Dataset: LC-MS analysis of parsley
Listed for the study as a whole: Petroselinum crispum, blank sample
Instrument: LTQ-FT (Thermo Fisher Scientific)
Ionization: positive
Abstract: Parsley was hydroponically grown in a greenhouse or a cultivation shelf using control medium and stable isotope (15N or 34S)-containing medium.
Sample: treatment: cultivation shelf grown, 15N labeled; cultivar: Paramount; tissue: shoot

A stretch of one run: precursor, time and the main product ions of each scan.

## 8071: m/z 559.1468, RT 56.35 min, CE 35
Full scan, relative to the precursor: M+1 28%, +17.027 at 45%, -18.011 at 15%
287.173 (23), 300.357 (33), 337.030 (29), 523.491 (38), 541.450 (100)

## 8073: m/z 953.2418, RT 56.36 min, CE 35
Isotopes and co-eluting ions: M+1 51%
768.163 (57), 882.225 (100)

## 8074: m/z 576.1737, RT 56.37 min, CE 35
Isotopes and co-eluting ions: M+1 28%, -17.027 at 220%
227.080 (29), 289.266 (56), 317.241 (32), 395.226 (29), 396.221 (72), 456.335 (50), 541.088 (38), 543.521 (32), 559.036 (100)

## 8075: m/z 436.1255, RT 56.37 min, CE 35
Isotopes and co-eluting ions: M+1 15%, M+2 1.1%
146.933 (100), 227.011 (15), 245.096 (4), 254.135 (3), 255.033 (4), 272.081 (42), 280.060 (13), 290.207 (74), 295.932 (6), 314.079 (6), 332.174 (4), 335.109 (23), 349.080 (4), 353.146 (14), 359.016 (5), 374.289 (10), 400.156 (19), 418.149 (95)

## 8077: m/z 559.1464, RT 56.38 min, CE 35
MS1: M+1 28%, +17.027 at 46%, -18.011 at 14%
277.254 (50), 288.994 (50), 527.126 (66), 529.097 (47), 541.511 (100)

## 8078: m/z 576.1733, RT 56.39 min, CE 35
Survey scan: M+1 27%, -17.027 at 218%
394.984 (100), 558.163 (87), 559.874 (68)

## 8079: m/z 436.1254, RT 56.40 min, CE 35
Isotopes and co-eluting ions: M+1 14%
146.886 (94), 168.933 (4), 227.199 (8), 245.139 (6), 255.102 (9), 268.242 (4), 272.062 (36), 280.078 (4), 290.109 (84), 314.167 (7), 332.273 (7), 335.202 (32), 350.226 (5), 353.097 (14), 358.920 (5), 374.226 (7), 400.136 (21), 418.208 (100)

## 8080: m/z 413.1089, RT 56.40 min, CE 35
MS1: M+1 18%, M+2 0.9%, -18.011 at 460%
153.123 (4), 174.972 (6), 210.172 (4), 217.095 (6), 238.291 (4), 239.258 (5), 240.133 (4), 251.116 (7), 275.175 (5), 291.300 (7), 301.222 (12), 395.326 (100), 396.287 (7)

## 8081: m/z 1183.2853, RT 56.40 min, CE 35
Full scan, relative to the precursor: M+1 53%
395.278 (97), 412.871 (12), 423.122 (8), 425.169 (18), 505.419 (10), 541.043 (42), 607.499 (10), 625.199 (10), 685.404 (12), 753.197 (10), 771.294 (18), 789.021 (100), 813.273 (9), 831.152 (12), 873.304 (8), 934.979 (21), 1098.408 (30), 1165.211 (14)

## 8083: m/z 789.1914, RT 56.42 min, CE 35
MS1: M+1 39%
231.099 (16), 255.155 (12), 273.164 (9), 321.046 (7), 339.104 (7), 359.073 (8), 377.144 (16), 395.115 (100), 425.137 (24), 541.114 (19), 589.170 (5), 607.196 (32), 625.218 (27), 685.276 (23), 703.193 (5), 727.171 (35), 753.121 (66), 771.076 (32)

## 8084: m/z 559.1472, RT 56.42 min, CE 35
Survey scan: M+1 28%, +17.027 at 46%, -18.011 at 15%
201.096 (100), 264.279 (81), 443.386 (83), 485.339 (74), 487.255 (74), 495.445 (49), 530.292 (61)

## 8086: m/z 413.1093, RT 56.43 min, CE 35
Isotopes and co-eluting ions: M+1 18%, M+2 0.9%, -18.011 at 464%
377.165 (3), 395.118 (100)

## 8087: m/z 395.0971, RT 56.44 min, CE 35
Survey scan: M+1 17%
118.968 (5), 127.016 (3), 146.907 (100), 147.962 (5), 165.016 (3), 231.032 (6), 291.087 (12), 377.129 (12)

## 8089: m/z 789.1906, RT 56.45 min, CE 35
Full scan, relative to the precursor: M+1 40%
230.978 (13), 255.103 (11), 273.057 (7), 321.149 (6), 339.053 (7), 359.048 (8), 377.171 (15), 395.119 (100), 425.116 (26), 541.105 (20), 589.112 (4), 607.239 (28), 625.229 (23), 685.309 (21), 727.269 (36), 753.168 (61), 770.563 (5), 771.238 (28)

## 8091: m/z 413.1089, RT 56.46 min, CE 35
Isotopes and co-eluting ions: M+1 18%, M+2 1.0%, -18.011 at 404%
146.963 (3), 377.000 (2), 395.126 (100)

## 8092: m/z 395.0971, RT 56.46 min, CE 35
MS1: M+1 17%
119.004 (5), 127.036 (3), 146.972 (100), 164.952 (4), 231.024 (7), 291.100 (12), 377.126 (12)

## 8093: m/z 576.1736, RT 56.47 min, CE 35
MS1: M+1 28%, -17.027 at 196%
268.031 (5), 328.169 (8), 395.040 (100), 421.334 (37), 515.422 (6), 543.301 (10), 557.591 (14)

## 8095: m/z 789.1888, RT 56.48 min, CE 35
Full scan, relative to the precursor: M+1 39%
230.979 (17), 255.130 (10), 273.097 (7), 321.089 (8), 339.032 (8), 359.115 (10), 377.155 (16), 395.109 (100), 425.109 (23), 541.100 (21), 589.094 (4), 607.143 (34), 625.249 (23), 685.297 (25), 703.284 (6), 727.155 (41), 753.097 (61), 771.114 (36)

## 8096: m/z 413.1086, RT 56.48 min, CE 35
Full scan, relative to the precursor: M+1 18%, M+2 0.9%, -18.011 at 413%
146.879 (4), 395.149 (100)

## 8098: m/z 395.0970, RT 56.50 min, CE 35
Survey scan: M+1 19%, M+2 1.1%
118.956 (5), 127.002 (3), 146.909 (100), 147.950 (2), 164.973 (4), 231.086 (6), 291.090 (12), 377.142 (13)

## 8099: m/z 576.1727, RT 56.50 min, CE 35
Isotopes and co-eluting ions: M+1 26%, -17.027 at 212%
327.256 (12), 356.208 (9), 359.206 (18), 395.125 (100), 479.488 (10), 502.108 (6), 516.477 (6), 548.669 (12), 549.359 (11), 557.608 (49), 558.503 (42)

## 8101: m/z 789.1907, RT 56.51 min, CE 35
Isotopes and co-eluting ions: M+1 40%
231.036 (15), 255.189 (12), 273.161 (7), 321.044 (7), 339.088 (8), 359.153 (7), 377.167 (15), 395.168 (100), 425.105 (24), 503.156 (4), 541.128 (22), 607.132 (32), 625.228 (25), 685.275 (21), 703.169 (6), 727.206 (37), 753.124 (63), 771.076 (36)

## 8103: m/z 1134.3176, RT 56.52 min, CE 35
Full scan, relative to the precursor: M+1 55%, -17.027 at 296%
791.890 (75), 886.480 (100), 972.201 (99), 1003.484 (67)

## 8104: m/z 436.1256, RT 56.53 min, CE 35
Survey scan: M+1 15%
147.034 (99), 227.120 (17), 255.046 (10), 268.190 (8), 272.065 (52), 280.175 (9), 290.186 (89), 314.215 (6), 332.196 (6), 335.214 (24), 350.247 (7), 353.278 (9), 359.197 (8), 374.248 (13), 376.320 (7), 400.190 (22), 417.460 (8), 418.197 (100)

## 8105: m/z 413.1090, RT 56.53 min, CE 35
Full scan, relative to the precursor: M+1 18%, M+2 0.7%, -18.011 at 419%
189.163 (5), 194.970 (4), 204.093 (6), 210.120 (6), 226.935 (6), 239.088 (5), 255.004 (6), 261.077 (5), 268.987 (5), 273.275 (6), 283.308 (6), 287.227 (6), 291.350 (4), 377.438 (29), 385.250 (5), 394.085 (6), 395.344 (100), 396.170 (36)

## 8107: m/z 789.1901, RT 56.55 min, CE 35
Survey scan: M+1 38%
231.084 (10), 255.134 (10), 273.066 (5), 339.208 (3), 359.104 (6), 377.145 (13), 395.124 (100), 396.205 (3), 425.082 (7), 541.159 (23), 607.249 (14), 625.265 (9), 685.307 (15), 703.317 (8), 727.206 (18), 745.270 (5), 753.133 (31), 771.181 (20)

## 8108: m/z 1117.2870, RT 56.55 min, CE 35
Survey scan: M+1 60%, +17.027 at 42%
365.110 (27), 367.219 (9), 431.240 (22), 551.344 (13), 599.176 (23), 599.919 (13), 617.347 (100), 618.446 (14), 955.711 (12), 983.863 (13), 1032.457 (9), 1099.350 (14)

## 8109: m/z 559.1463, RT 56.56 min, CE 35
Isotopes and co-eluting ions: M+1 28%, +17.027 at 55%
231.056 (10), 287.273 (6), 356.250 (4), 361.338 (5), 377.294 (7), 395.226 (63), 396.150 (4), 407.132 (4), 437.359 (4), 455.297 (23), 456.032 (7), 475.095 (9), 496.948 (11), 512.396 (6), 525.745 (5), 531.388 (6), 541.224 (100), 542.271 (19)

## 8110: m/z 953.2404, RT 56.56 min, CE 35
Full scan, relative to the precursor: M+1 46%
701.706 (93), 818.242 (76), 934.728 (100)

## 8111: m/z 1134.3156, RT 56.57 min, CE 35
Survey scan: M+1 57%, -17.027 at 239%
632.378 (100), 680.556 (76), 918.406 (57)

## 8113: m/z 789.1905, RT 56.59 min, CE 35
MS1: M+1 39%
231.097 (13), 255.134 (9), 273.113 (7), 321.114 (5), 339.055 (6), 359.138 (7), 377.195 (15), 395.138 (100), 425.139 (15), 503.092 (5), 541.094 (22), 607.127 (28), 625.162 (14), 685.253 (21), 703.201 (8), 727.134 (25), 753.128 (53), 771.112 (28)

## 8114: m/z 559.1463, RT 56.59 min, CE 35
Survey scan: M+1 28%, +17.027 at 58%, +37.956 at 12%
255.105 (12), 270.977 (9), 272.797 (17), 375.433 (20), 377.197 (23), 379.283 (23), 415.460 (11), 455.287 (36), 475.073 (12), 477.887 (10), 495.212 (18), 495.829 (10), 501.417 (20), 515.338 (11), 516.504 (15), 541.190 (100), 550.297 (17), 550.923 (9)

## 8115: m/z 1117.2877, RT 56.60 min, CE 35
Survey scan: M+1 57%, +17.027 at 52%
523.312 (9), 541.482 (7), 542.269 (9), 559.133 (14), 599.430 (12), 600.226 (27), 617.080 (100), 617.758 (63), 618.401 (41), 837.859 (10), 983.863 (13), 1086.407 (10)

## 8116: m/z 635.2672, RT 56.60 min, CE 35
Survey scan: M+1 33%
301.295 (3), 437.307 (3), 467.318 (12), 493.450 (2), 590.497 (13), 591.314 (61), 599.466 (3), 616.494 (20), 617.307 (100)

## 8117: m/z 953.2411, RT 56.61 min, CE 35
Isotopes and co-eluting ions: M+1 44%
308.936 (68), 317.078 (75), 482.589 (68), 518.985 (80), 599.367 (91), 773.165 (100), 777.436 (74), 908.194 (62), 909.369 (80)

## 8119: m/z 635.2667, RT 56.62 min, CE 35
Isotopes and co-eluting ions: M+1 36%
301.189 (3), 437.363 (3), 466.551 (2), 467.363 (12), 493.369 (3), 590.623 (16), 591.337 (60), 616.511 (26), 617.289 (100)

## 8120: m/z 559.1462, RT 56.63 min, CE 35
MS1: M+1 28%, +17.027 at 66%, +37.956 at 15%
231.141 (7), 248.957 (9), 283.219 (6), 310.994 (13), 364.010 (11), 395.252 (25), 396.382 (8), 397.413 (21), 429.338 (15), 432.791 (6), 438.323 (9), 482.359 (7), 508.967 (14), 513.342 (6), 524.556 (6), 541.228 (100), 542.404 (21), 550.170 (16)

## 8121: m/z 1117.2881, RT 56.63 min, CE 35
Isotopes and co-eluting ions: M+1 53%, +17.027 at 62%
379.338 (13), 450.246 (6), 541.030 (14), 571.647 (6), 599.355 (56), 617.340 (100), 618.565 (14), 644.898 (9), 747.518 (10), 987.544 (6), 1055.892 (7), 1099.384 (11), 1100.452 (22)

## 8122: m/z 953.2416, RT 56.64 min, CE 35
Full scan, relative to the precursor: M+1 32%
271.303 (39), 274.060 (44), 343.110 (68), 352.940 (49), 395.413 (72), 433.109 (72), 453.472 (39), 519.338 (39), 543.652 (44), 560.860 (100), 562.991 (54), 686.351 (34), 736.441 (72), 895.939 (68), 908.719 (90), 921.534 (67), 934.572 (82), 935.206 (48)

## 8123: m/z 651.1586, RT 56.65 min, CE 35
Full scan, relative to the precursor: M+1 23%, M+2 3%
271.115 (100), 403.237 (3), 433.158 (5), 475.277 (3), 519.217 (69), 565.186 (6), 607.373 (3)

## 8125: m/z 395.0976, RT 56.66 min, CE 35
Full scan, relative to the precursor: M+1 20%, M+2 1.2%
119.011 (5), 126.999 (3), 146.914 (100), 164.946 (6), 231.137 (5), 291.076 (13), 377.232 (12)

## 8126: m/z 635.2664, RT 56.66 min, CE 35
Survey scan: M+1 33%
301.182 (3), 437.293 (3), 467.351 (11), 493.300 (2), 590.482 (10), 591.345 (61), 599.360 (3), 616.481 (16), 617.248 (100)

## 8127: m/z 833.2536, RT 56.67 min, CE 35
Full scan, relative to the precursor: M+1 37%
271.138 (59), 433.102 (8), 475.199 (2), 519.170 (100), 585.327 (6)

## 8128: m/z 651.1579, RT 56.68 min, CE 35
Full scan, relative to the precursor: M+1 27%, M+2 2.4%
271.090 (100), 433.191 (5), 475.149 (3), 519.164 (62), 565.208 (6), 607.241 (3)

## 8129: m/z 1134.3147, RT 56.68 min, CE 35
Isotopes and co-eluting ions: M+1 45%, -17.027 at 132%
554.823 (43), 595.185 (79), 599.887 (43), 601.583 (98), 632.481 (53), 633.313 (59), 714.584 (38), 896.581 (43), 1048.392 (54), 1101.493 (48), 1115.278 (100)

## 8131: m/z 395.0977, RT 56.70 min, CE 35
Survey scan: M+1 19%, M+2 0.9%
118.954 (5), 127.007 (3), 146.941 (100), 165.023 (5), 231.082 (4), 291.098 (12), 377.219 (12)

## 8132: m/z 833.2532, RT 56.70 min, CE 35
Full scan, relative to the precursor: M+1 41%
271.109 (57), 433.204 (9), 475.240 (3), 519.147 (100), 585.236 (7), 815.352 (2)

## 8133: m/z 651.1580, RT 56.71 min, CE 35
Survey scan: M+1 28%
271.078 (100), 403.280 (2), 433.216 (6), 475.170 (4), 519.225 (66), 565.174 (5), 607.261 (4), 633.292 (2)

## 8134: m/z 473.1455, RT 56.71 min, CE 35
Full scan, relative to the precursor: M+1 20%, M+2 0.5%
147.000 (8), 162.005 (7), 237.099 (15), 284.978 (17), 287.300 (8), 291.202 (9), 309.335 (11), 351.309 (18), 369.117 (21), 394.355 (12), 411.279 (21), 415.765 (7), 429.366 (26), 443.189 (13), 444.962 (8), 446.287 (8), 455.104 (100), 455.751 (27)

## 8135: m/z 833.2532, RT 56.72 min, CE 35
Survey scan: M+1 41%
271.119 (50), 433.147 (7), 475.158 (2), 519.139 (100), 585.256 (5)

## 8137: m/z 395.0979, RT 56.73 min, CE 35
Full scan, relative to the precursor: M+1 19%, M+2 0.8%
118.977 (5), 126.972 (3), 146.927 (100), 165.011 (4), 231.069 (4), 291.080 (13), 377.203 (12)

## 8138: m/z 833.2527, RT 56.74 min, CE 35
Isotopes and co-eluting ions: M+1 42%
271.103 (57), 433.221 (9), 475.244 (2), 519.151 (100), 585.223 (6)

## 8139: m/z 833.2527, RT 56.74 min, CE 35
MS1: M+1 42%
271.126 (50), 433.225 (8), 475.286 (2), 519.171 (100), 585.263 (5)

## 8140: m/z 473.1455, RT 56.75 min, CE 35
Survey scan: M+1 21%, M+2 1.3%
266.973 (15), 269.015 (13), 273.148 (7), 291.184 (9), 296.259 (8), 309.057 (10), 315.083 (9), 385.229 (9), 391.480 (9), 409.462 (13), 423.385 (18), 427.447 (21), 429.386 (20), 441.391 (8), 455.059 (100), 455.694 (6), 458.561 (20)

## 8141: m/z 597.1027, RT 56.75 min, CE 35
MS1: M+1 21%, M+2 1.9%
301.081 (2), 302.315 (2), 389.185 (18), 407.167 (2), 433.189 (100), 450.983 (5), 511.277 (9), 553.181 (73), 578.586 (5), 579.309 (4)

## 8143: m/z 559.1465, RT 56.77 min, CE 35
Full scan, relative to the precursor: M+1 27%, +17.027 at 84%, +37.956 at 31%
293.164 (12), 369.746 (11), 375.235 (7), 382.357 (6), 395.110 (60), 411.163 (7), 427.230 (8), 433.294 (12), 435.185 (8), 455.147 (16), 478.237 (7), 486.384 (8), 512.187 (11), 513.603 (9), 522.655 (14), 523.277 (6), 540.361 (19), 541.248 (100)

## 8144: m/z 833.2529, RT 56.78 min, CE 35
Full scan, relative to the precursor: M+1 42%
271.126 (49), 433.151 (8), 475.264 (3), 519.176 (100), 585.309 (4)

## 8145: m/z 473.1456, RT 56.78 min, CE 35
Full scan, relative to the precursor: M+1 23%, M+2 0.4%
233.831 (11), 243.058 (20), 245.221 (14), 287.238 (13), 295.069 (11), 335.102 (10), 343.242 (13), 395.106 (13), 408.963 (17), 413.458 (12), 417.100 (9), 424.066 (17), 427.420 (33), 429.244 (23), 431.897 (20), 440.301 (11), 454.098 (9), 455.166 (100)

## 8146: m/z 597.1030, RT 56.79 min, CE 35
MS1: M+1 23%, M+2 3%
302.142 (3), 389.118 (15), 406.965 (2), 433.061 (100), 464.139 (2), 511.217 (8), 535.242 (2), 552.682 (8), 553.303 (71), 578.319 (4), 579.349 (7)

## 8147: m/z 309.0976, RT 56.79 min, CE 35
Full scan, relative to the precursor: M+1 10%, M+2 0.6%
146.889 (100), 165.037 (7), 273.181 (4), 291.213 (25)

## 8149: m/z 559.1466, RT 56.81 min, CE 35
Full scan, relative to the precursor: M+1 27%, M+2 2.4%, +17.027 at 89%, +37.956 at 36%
231.215 (10), 232.125 (7), 295.143 (9), 377.235 (14), 393.134 (7), 395.117 (100), 414.241 (7), 424.144 (11), 437.302 (16), 455.260 (11), 477.275 (17), 509.069 (13), 515.328 (8), 522.502 (10), 523.226 (20), 540.582 (20), 541.254 (61), 549.901 (9)

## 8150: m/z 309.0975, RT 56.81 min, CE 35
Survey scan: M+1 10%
146.888 (100), 164.955 (5), 291.108 (31)

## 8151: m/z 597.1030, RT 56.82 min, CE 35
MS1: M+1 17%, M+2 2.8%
302.287 (3), 389.171 (15), 433.167 (100), 451.221 (5), 464.223 (2), 511.108 (12), 535.424 (2), 553.191 (77), 565.768 (3), 569.341 (3), 578.553 (5), 579.361 (7), 587.704 (2)

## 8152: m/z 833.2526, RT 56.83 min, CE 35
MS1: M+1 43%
271.076 (52), 272.090 (33), 273.158 (2), 433.159 (6), 434.127 (7), 476.231 (2), 519.172 (65), 520.145 (100), 521.210 (12), 585.263 (2), 586.339 (7), 816.147 (3), 817.292 (2)

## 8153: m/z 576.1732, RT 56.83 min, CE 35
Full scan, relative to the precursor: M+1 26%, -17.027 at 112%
301.128 (2), 325.302 (5), 345.173 (9), 346.391 (3), 395.034 (100), 396.193 (28), 429.070 (16), 430.217 (4), 447.196 (51), 448.362 (3), 457.857 (2), 465.123 (98), 466.135 (14), 504.504 (2), 541.321 (8), 558.395 (26), 559.189 (14), 559.809 (5)

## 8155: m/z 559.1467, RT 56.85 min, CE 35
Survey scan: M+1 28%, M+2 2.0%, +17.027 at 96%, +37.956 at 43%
317.308 (10), 332.270 (12), 344.375 (10), 390.700 (11), 395.223 (76), 433.365 (25), 439.331 (12), 455.406 (10), 476.484 (15), 512.215 (18), 513.451 (22), 515.396 (31), 522.487 (15), 523.211 (17), 527.341 (24), 540.388 (41), 541.342 (100), 543.105 (42)

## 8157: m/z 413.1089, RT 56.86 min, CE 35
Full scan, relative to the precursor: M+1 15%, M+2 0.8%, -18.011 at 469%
159.092 (7), 194.766 (5), 241.272 (5), 259.211 (7), 281.348 (7), 297.273 (6), 301.189 (20), 337.228 (6), 339.346 (9), 353.284 (7), 363.375 (9), 366.259 (13), 367.310 (15), 371.434 (14), 385.317 (7), 390.808 (6), 394.412 (47), 395.340 (100)

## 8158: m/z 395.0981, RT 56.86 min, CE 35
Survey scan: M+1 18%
119.010 (5), 127.016 (3), 146.919 (100), 148.042 (12), 165.038 (4), 231.030 (2), 291.110 (11), 292.127 (2), 377.220 (12), 378.152 (4)

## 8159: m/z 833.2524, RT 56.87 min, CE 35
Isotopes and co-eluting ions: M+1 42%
271.069 (57), 272.097 (35), 273.174 (4), 433.199 (6), 434.229 (7), 476.270 (2), 519.152 (60), 520.158 (100), 521.142 (30), 585.353 (3), 586.240 (7), 587.335 (3), 816.321 (3)

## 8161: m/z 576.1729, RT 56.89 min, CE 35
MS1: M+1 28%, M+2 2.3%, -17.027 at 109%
255.074 (5), 325.196 (3), 345.165 (11), 359.167 (2), 395.199 (100), 429.096 (14), 447.230 (34), 464.535 (2), 465.158 (68), 556.704 (3), 557.462 (10), 558.429 (17), 559.083 (3)

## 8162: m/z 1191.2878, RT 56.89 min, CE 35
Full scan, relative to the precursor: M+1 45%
433.386 (3), 519.161 (64), 579.208 (4), 597.343 (6), 761.542 (10), 779.340 (19), 827.085 (5), 845.043 (16), 881.030 (7), 943.094 (17), 1008.252 (4), 1009.388 (6), 1015.513 (4), 1027.271 (100), 1028.259 (4), 1169.162 (6), 1172.242 (5), 1173.432 (10)

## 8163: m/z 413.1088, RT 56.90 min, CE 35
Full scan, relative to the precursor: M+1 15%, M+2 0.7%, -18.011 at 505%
163.963 (10), 285.710 (6), 309.171 (6), 310.189 (11), 330.727 (6), 339.149 (16), 340.048 (8), 353.954 (9), 356.109 (8), 367.283 (9), 369.242 (7), 376.323 (11), 377.031 (8), 380.414 (7), 389.092 (11), 394.662 (68), 395.415 (100), 396.769 (6)

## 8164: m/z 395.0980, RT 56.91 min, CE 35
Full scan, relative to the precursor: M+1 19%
118.984 (5), 126.951 (3), 146.936 (100), 147.988 (24), 164.999 (3), 230.982 (2), 291.051 (10), 292.216 (5), 377.153 (11), 378.149 (7)

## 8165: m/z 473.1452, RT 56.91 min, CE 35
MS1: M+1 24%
254.280 (12), 271.148 (10), 309.316 (35), 317.241 (18), 327.000 (13), 346.200 (11), 381.310 (11), 390.983 (19), 401.020 (18), 407.306 (33), 428.004 (14), 430.526 (10), 454.332 (20), 455.342 (100), 456.371 (13), 457.322 (13), 459.347 (11), 465.465 (25)
